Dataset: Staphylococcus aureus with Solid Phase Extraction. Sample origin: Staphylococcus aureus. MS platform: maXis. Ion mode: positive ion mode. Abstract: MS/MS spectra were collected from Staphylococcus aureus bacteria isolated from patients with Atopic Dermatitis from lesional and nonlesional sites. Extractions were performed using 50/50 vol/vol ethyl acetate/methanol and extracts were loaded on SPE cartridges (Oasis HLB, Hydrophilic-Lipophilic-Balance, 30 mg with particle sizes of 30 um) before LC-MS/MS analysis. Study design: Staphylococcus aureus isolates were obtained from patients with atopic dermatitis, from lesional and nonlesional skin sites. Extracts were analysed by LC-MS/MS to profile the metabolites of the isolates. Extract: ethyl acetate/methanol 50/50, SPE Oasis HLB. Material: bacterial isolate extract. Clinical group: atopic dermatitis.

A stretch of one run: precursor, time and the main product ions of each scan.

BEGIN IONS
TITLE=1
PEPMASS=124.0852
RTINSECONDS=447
124.0849 100
115.9635 4
END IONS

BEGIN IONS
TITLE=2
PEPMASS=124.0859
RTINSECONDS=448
124.0862 100
123.0807 13
END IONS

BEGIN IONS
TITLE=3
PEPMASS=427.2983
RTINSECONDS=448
427.2969 100
269.0334 16
195.0912 11
367.2807 11
365.8952 7
408.0645 7
END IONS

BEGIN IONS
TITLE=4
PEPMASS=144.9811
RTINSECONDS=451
121.9649 100
144.9793 95
103.9535 20
END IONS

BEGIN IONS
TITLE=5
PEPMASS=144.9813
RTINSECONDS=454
121.9645 100
144.9800 82
END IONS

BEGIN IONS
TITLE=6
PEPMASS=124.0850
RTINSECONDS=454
124.0846 100
107.0611 8
END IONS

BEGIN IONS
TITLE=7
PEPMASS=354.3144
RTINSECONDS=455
331.2987 100
332.2951 32
117.0714 30
349.2957 29
177.1236 23
313.2780 19
315.0021 18
97.0479 18
307.0370 18
79.0218 14
231.1160 12
99.0569 12
331.2288 11
314.2889 10
331.7002 8
210.1658 7
332.7140 5
END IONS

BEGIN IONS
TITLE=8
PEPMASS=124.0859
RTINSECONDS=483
124.0851 100
123.0836 10
124.0380 8
124.4552 1
END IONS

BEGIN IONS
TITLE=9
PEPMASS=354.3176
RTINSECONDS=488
354.3141 100
331.3030 57
332.2993 47
99.0609 17
111.1179 17
239.0635 15
230.1405 14
290.8165 13
132.0838 13
313.2263 13
350.3048 12
313.2919 12
265.1380 11
331.1591 10
349.3152 10
100.0606 9
253.1295 9
293.2853 8
314.2925 8
270.0533 8
313.8109 8
226.9457 8
END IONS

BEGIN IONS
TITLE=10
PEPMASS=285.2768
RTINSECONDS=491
285.2727 100
123.1131 15
95.0706 15
216.9247 10
218.9183 10
END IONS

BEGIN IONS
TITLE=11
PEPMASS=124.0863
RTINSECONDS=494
124.0864 100
115.9652 3
END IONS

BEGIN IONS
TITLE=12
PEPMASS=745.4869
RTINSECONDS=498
195.0031 100
745.4822 33
551.5031 16
194.9739 12
231.1131 11
574.5005 8
350.2588 7
262.0152 6
347.7863 5
261.1599 5
575.4798 5
419.7610 2
END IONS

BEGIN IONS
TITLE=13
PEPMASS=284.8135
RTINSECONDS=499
181.1582 100
228.1957 89
247.0980 89
228.8955 87
265.2535 37
END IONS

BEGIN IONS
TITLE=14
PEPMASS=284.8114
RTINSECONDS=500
116.1066 100
216.9208 69
225.1030 52
283.1641 41
266.2823 35
END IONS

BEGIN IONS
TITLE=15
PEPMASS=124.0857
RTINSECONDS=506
124.0856 100
124.0343 9
123.0893 4
END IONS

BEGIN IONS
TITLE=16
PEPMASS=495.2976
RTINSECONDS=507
495.2971 100
460.9088 6
253.2085 5
493.1706 4
356.9497 4
329.2501 3
184.8893 3
253.7849 2
455.6703 2
END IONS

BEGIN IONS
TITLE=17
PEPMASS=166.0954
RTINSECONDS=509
166.0947 100
124.0510 16
120.0819 15
84.0410 11
124.0765 9
END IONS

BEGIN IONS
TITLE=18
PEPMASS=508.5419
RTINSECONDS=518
508.5413 100
256.2575 21
165.0480 10
427.2349 10
117.0914 9
311.1275 9
379.1488 9
366.1163 9
267.1060 9
338.3550 8
371.1573 8
506.3212 6
251.1256 6
191.0580 5
413.2562 5
284.2914 5
END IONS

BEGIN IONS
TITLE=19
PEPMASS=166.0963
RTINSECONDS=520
166.0969 100
85.0494 18
END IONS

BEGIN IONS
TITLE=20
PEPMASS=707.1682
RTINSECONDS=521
707.1637 100
319.0859 14
261.1695 13
358.0695 13
204.1385 12
239.1593 12
662.4276 12
447.1292 11
618.1484 11
266.0162 11
228.0391 9
301.1645 9
485.1081 9
178.9642 9
203.1259 8
489.7711 8
471.7383 8
559.3569 8
705.4710 8
465.2407 8
523.3877 8
300.0683 7
END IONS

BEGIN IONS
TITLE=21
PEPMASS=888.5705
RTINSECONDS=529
645.3446 100
888.5712 90
405.1327 20
646.3512 15
365.0993 13
299.2556 11
259.0792 8
381.2945 7
127.0335 7
284.8241 7
305.0709 7
670.3522 6
294.1286 6
255.1670 6
230.9601 5
832.7254 5
885.3483 5
589.3354 5
301.2530 5
406.1440 4
645.2368 4
844.9862 4
END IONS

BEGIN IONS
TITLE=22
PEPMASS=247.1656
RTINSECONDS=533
124.0841 100
247.1617 60
206.1357 25
107.9627 24
142.0965 22
205.0937 9
231.1134 5
231.1316 4
END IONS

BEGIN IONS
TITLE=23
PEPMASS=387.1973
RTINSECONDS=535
385.2540 100
371.2221 69
196.0827 67
212.0794 67
219.0982 64
339.3419 47
161.9811 44
END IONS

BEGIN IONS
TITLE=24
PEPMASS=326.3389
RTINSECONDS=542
326.3411 100
233.9015 20
256.2586 15
174.8557 13
185.0758 11
263.2407 11
END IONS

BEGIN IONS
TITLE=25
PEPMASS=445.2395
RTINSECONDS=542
445.2383 100
299.1405 21
123.0414 16
405.1836 14
400.2412 12
402.9641 11
443.3319 9
332.9846 7
END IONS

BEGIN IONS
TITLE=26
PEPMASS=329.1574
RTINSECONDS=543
329.1547 100
327.1773 19
184.8978 19
235.8971 17
245.8905 15
204.0521 13
310.9328 12
283.1650 10
269.2078 9
284.8033 9
325.9774 9
282.2817 8
271.1654 7
281.1952 7
END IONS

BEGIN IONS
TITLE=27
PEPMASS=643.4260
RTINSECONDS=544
643.4354 100
523.4719 32
547.4643 19
110.0730 15
448.9747 14
524.4730 14
168.1022 13
120.9621 13
311.1465 13
309.1264 13
545.3519 13
487.8052 13
545.4484 12
641.3683 11
313.1307 11
606.5468 11
231.1568 10
261.1497 10
459.2764 10
526.4822 9
509.0246 9
382.8898 8
END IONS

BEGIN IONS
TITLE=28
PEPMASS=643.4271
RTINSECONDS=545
643.4308 100
523.4639 36
197.0635 21
155.0115 18
546.4504 17
476.2859 17
284.2606 16
640.9232 15
233.1682 14
433.9655 12
182.8633 12
587.3152 12
640.3512 12
245.8402 11
264.9579 11
END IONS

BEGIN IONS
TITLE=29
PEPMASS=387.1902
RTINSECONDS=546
387.1945 100
385.2437 20
283.1430 11
308.1246 10
316.1219 10
385.1790 9
101.0737 6
341.1944 6
343.2090 5
342.1837 5
163.0828 3
END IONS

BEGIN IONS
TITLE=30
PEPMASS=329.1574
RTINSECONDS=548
329.1568 100
327.3481 29
270.2752 16
END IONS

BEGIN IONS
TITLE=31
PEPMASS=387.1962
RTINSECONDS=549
387.1980 100
385.2578 19
255.1001 14
110.1001 14
329.3213 13
314.0990 13
219.1113 10
329.1120 10
96.9166 10
201.1434 8
385.2967 8
339.3458 8
341.1781 8
276.1307 7
328.3178 7
385.1546 4
END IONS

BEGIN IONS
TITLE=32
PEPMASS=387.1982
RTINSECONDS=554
387.1962 100
385.2734 29
340.0783 25
325.1220 10
267.0151 5
END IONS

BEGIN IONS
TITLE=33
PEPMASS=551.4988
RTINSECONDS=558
551.5021 100
402.1010 15
97.0995 8
531.1612 6
END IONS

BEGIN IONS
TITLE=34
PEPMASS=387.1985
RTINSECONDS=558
387.2011 100
285.8599 33
314.2123 27
139.0749 23
341.1805 22
345.0421 11
END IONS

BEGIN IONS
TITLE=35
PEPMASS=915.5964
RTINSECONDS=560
915.5997 100
645.3440 15
405.1363 7
646.3566 6
673.3802 4
674.3857 4
551.5017 3
249.1257 2
299.2491 2
645.2884 2
685.3921 2
87.0433 2
647.3285 2
251.1162 2
189.0665 2
255.1599 1
253.1391 1
631.3286 1
252.1169 1
552.5120 1
300.2555 1
97.0643 1
END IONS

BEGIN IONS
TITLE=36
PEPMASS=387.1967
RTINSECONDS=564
385.2634 100
325.1187 48
283.1509 41
278.2469 37
385.1659 25
339.3450 17
339.9032 10
END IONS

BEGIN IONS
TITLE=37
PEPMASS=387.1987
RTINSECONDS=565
387.1964 100
385.2605 13
231.1090 11
241.0991 11
385.2344 10
280.7775 6
287.1481 5
END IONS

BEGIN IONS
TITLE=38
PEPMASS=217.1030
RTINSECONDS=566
200.0639 100
END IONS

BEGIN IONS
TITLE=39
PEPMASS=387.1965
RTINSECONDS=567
387.1950 100
341.1999 17
385.2492 16
114.0909 14
271.1538 14
90.9723 13
237.0703 13
369.2022 10
284.2632 5
END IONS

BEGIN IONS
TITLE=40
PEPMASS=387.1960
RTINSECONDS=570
387.1991 100
385.2231 16
309.2059 14
181.0838 11
209.0924 11
148.9364 10
385.2867 10
239.0834 9
385.2505 9
126.0158 9
363.8003 8
165.0912 6
385.1816 6
346.0478 6
188.0970 3
END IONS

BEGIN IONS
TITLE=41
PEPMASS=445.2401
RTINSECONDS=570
445.2438 100
443.3284 48
279.0989 23
168.0616 20
443.1850 18
399.2231 18
387.1714 15
388.0596 12
401.2459 12
END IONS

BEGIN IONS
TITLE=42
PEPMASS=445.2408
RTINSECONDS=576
445.2353 100
399.2285 27
245.0789 15
292.8879 14
164.0925 14
276.1349 13
443.2061 13
427.3267 13
331.1430 12
107.9637 10
313.1620 8
322.2432 5
291.0297 4
400.7770 3
END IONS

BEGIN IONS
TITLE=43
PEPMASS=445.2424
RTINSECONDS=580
445.2385 100
399.2419 35
123.0388 26
443.3153 24
411.2479 13
398.2635 11
END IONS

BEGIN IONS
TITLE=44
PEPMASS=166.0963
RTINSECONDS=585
166.0960 100
124.0846 24
END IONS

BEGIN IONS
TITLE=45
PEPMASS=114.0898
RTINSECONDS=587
114.0869 100
114.0267 20
END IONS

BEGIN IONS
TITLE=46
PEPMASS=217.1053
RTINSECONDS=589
217.1044 100
189.1089 15
153.9415 15
80.9476 12
176.0855 4
END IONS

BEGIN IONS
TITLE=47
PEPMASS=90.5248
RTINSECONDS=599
88.0053 100
87.0038 58
77.9901 54
83.9983 53
END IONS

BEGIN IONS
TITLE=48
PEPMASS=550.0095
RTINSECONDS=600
133.9683 100
95.0100 85
526.9955 77
299.9241 57
115.9616 48
321.9279 42
113.9616 39
424.9849 38
250.9171 36
411.9558 33
248.9218 32
528.9822 31
114.9640 29
227.9062 29
452.9598 29
454.9387 28
508.0942 28
507.7874 27
228.9067 26
362.9052 26
247.9294 25
306.0842 25
END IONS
